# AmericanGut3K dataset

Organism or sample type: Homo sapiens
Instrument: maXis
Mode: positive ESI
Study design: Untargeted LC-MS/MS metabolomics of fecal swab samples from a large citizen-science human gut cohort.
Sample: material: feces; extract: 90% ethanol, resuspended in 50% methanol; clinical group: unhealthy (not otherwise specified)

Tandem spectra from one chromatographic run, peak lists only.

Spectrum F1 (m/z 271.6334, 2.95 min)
mz,intensity
89.0623,10
145.0211,29
152.0612,12
156.0174,9
161.0665,33
163.0309,25
181.0362,8
183.0814,26
189.0444,53
196.0849,12
205.0906,15
207.0585,30
218.1004,10
225.0666,12
226.0939,8
227.1072,35
233.0703,45
234.0776,9
240.1099,10
249.1198,100
251.0823,45
252.0863,9

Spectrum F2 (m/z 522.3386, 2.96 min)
mz,intensity
89.0617,28
133.0875,37
177.1134,20
221.1388,7
265.1653,4
309.1928,3
503.3067,100
504.3104,22
505.3124,4
520.3333,97
522.3375,5

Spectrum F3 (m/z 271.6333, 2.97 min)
mz,intensity
89.0630,10
139.0552,6
145.0178,26
160.0580,6
161.0646,16
163.0301,11
174.0707,5
175.0870,5
183.0791,32
189.0431,24
196.0878,20
205.0957,8
207.0542,28
218.0997,9
227.1046,21
233.0724,32
240.1114,6
249.1167,100
251.0802,37
259.0871,7
259.9122,6
262.1279,6

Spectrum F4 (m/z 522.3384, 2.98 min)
mz,intensity
89.0619,44
133.0876,43
177.1134,21
221.1392,8
265.1641,4
309.1902,3
503.3064,100
504.3090,23
505.3116,4
520.3330,88
522.3378,7

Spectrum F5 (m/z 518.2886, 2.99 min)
mz,intensity
87.0453,3
89.0617,39
103.0403,4
133.0875,36
177.1133,21
221.1382,6
265.1652,3
503.3075,100
504.3088,15

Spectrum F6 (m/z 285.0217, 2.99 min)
mz,intensity
92.0524,28
93.0550,5
108.0463,26
110.0589,4
120.0565,4
156.0129,100
157.0145,7
166.0909,3
189.0515,3
202.1041,3
285.0227,59

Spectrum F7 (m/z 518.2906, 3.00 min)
mz,intensity
89.0621,43
103.0394,12
133.0872,44
177.1131,20
221.1411,7
265.1636,6
309.1920,6
415.2577,3
459.2779,4
503.3058,100
504.3082,18

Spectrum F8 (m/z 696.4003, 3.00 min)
mz,intensity
89.0621,6
109.1044,7
131.0700,7
133.0896,42
141.0558,10
195.9813,6
221.1403,7
237.0885,6
293.9893,6
315.1087,8
353.1075,8
362.9066,6
428.9032,6
445.1185,5
480.1509,6
513.2065,6
547.3381,24
550.1475,6
587.6923,6
666.9921,6
679.9805,6
696.3984,100

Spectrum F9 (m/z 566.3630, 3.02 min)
mz,intensity
89.0619,39
133.0877,32
177.1133,15
221.1395,4
547.3324,62
548.3348,16
564.3587,100
566.3703,5

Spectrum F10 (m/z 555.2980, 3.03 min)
mz,intensity
146.0650,5
224.1453,7
227.0526,6
277.9918,6
280.1181,9
321.7814,5
339.2218,9
372.9314,6
375.0883,6
388.0854,6
419.1967,8
423.8993,5
427.8103,5
458.4474,8
462.7385,7
466.1954,7
478.1727,5
504.9422,6
522.7369,8
553.1252,5
553.2457,77
555.3001,100

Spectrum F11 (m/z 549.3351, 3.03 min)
mz,intensity
87.0462,12
89.0617,81
131.0713,7
133.0872,94
134.0924,8
175.0980,4
177.1135,55
178.1180,6
219.1235,4
221.1399,20
222.1433,3
265.1647,8
309.1931,7
327.2007,4
353.2155,5
371.2312,3
397.2407,3
459.2803,6
503.3055,5
547.3315,100
549.3390,6

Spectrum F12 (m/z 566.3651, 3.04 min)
mz,intensity
89.0618,23
133.0874,25
177.1133,13
221.1390,4
547.3328,63
548.3365,17
549.3387,4
564.3593,100
566.3651,6

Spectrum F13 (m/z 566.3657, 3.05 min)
mz,intensity
89.0618,23
133.0875,26
177.1133,13
221.1384,4
547.3327,62
548.3351,16
549.3389,3
564.3594,100
566.3647,6

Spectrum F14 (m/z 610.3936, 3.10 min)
mz,intensity
89.0617,35
133.0873,35
134.0914,4
177.1136,14
221.1410,5
591.3591,39
592.3614,11
593.3600,4
608.3859,100
610.3917,7

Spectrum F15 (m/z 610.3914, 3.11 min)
mz,intensity
89.0618,19
133.0873,22
177.1136,8
591.3591,43
592.3613,13
608.3853,100
610.3907,7

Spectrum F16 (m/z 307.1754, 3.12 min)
mz,intensity
89.0619,100
98.9850,15
107.0710,15
122.0412,17
131.0274,15
133.0898,89
136.0793,16
144.0772,91
166.0939,92
175.0592,18
177.1087,44
188.0993,73
195.1215,19
210.1184,47
219.0584,22
221.1224,29
221.1378,31
262.1309,20
283.1689,20
285.0694,18
305.1527,38
307.1709,32

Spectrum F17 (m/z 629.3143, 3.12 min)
mz,intensity
216.1230,1
469.4442,1
495.2455,2
583.2839,2
585.2867,2
626.0411,1
627.3220,41
629.3134,100

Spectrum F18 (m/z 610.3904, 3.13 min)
mz,intensity
89.0618,18
133.0871,22
177.1136,9
591.3580,47
592.3612,14
593.3634,3
608.3848,100
610.3920,7

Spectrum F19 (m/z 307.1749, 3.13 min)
mz,intensity
89.0615,77
90.0637,21
120.0810,12
133.0885,100
134.0906,14
135.1052,17
136.9576,15
144.0767,56
156.0966,12
166.0975,40
173.0773,23
177.1106,32
178.1161,18
184.0992,12
185.0509,20
188.1046,12
191.0799,34
210.1192,12
232.1276,17
288.1491,18
290.1250,20
305.1543,18

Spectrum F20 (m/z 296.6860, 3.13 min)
mz,intensity
80.0578,36
87.0451,10
89.0619,100
90.0656,5
102.0695,25
107.0750,9
111.0759,4
124.0524,4
124.0814,25
130.0486,3
133.0880,99
134.0909,11
135.0945,4
146.0943,17
155.1040,12
159.0147,3
164.1098,3
177.1127,36
178.0919,3
178.1150,6
195.0366,3
221.1430,15

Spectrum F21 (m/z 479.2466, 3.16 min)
mz,intensity
89.0614,5
91.0646,4
133.0450,4
133.0857,7
147.0576,4
161.0028,3
169.1022,5
187.0875,3
200.1750,3
268.1663,3
291.0221,3
325.1105,5
375.2049,4
383.2379,3
392.1416,3
397.4231,4
415.1935,6
430.7404,4
459.2608,5
471.7205,5
476.3157,8
479.2489,100

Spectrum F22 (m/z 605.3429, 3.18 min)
mz,intensity
87.0453,14
89.0618,71
103.0328,11
104.0452,13
131.0720,9
133.0882,35
171.0354,9
177.1127,18
218.9681,9
221.1371,18
280.0437,9
325.2089,11
353.2228,18
381.9130,10
411.2212,9
416.2564,10
440.1978,8
515.3318,10
561.3119,10
591.3590,100
592.3574,18
603.2275,9

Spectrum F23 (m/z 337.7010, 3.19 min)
mz,intensity
89.0623,100
133.0881,46
144.0791,58
145.0185,23
161.0671,15
166.0919,51
177.1132,24
188.1047,21
189.0489,13
207.0589,22
210.1207,16
218.0936,12
233.0711,26
240.1176,14
251.0808,21
277.0981,31
293.1432,14
315.1578,57
315.6578,14
321.1249,13
329.1898,33
329.6998,12

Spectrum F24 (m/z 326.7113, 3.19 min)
mz,intensity
87.0472,3
89.0618,100
90.0649,5
102.0697,15
111.0760,3
124.0829,8
133.0869,52
136.0758,4
144.0791,20
146.0941,11
151.9416,3
155.0993,14
164.0698,7
166.0911,15
177.1122,39
188.1075,14
219.1179,4
221.1374,6
243.1583,3
265.1654,6
309.1944,4
318.1969,4

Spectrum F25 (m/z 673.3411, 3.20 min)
mz,intensity
671.2630,2
671.3441,54
673.3394,100

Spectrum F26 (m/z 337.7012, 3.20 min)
mz,intensity
87.0450,34
89.0614,94
133.0876,81
144.0777,74
163.0281,22
166.0921,100
177.1149,35
188.1019,67
189.0444,21
210.1165,61
218.0988,18
221.1405,16
232.1324,17
233.0688,26
251.0807,29
254.1444,17
277.0966,19
293.1405,16
315.1574,29
315.6589,51
321.1258,19
329.1870,32

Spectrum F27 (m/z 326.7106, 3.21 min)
mz,intensity
87.0464,6
89.0617,100
102.0697,6
111.0730,6
133.0884,72
134.0939,6
142.0906,6
144.0771,14
155.0981,5
164.0672,9
165.0892,6
166.0910,23
177.1119,38
178.1138,5
182.0808,18
188.1043,9
210.1155,9
221.1376,12
229.0872,5
265.1597,7
280.0229,7
318.1990,9

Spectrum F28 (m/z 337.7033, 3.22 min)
mz,intensity
89.0614,100
121.0312,16
133.0875,60
135.0970,18
144.0815,43
145.0183,16
174.0704,15
177.1145,35
188.1054,41
189.0438,36
205.0404,19
210.1152,45
214.2746,20
217.1023,16
218.1004,22
233.0717,42
249.1242,17
271.1351,19
293.1462,32
315.1601,47
316.6555,19
331.2237,17

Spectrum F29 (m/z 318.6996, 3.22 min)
mz,intensity
80.0564,25
87.0465,18
89.0614,100
102.0696,28
103.0444,4
111.0733,9
120.0837,4
124.0797,29
133.0879,79
136.1116,4
146.0943,15
155.1009,19
169.1118,4
177.1138,29
185.8475,6
199.1264,6
207.0753,5
221.1388,11
240.1542,5
243.1662,6
285.0799,6
301.1400,4

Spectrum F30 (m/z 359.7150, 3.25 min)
mz,intensity
89.0619,100
133.0876,56
144.0779,58
155.1007,6
166.0905,65
177.1136,22
188.1044,39
189.0428,6
207.0564,6
210.1173,34
218.1030,6
221.1370,8
232.1309,27
233.0724,9
254.1443,7
262.1314,5
276.1554,7
337.1702,11
340.7120,7
341.2120,6
351.1997,61
351.7060,21
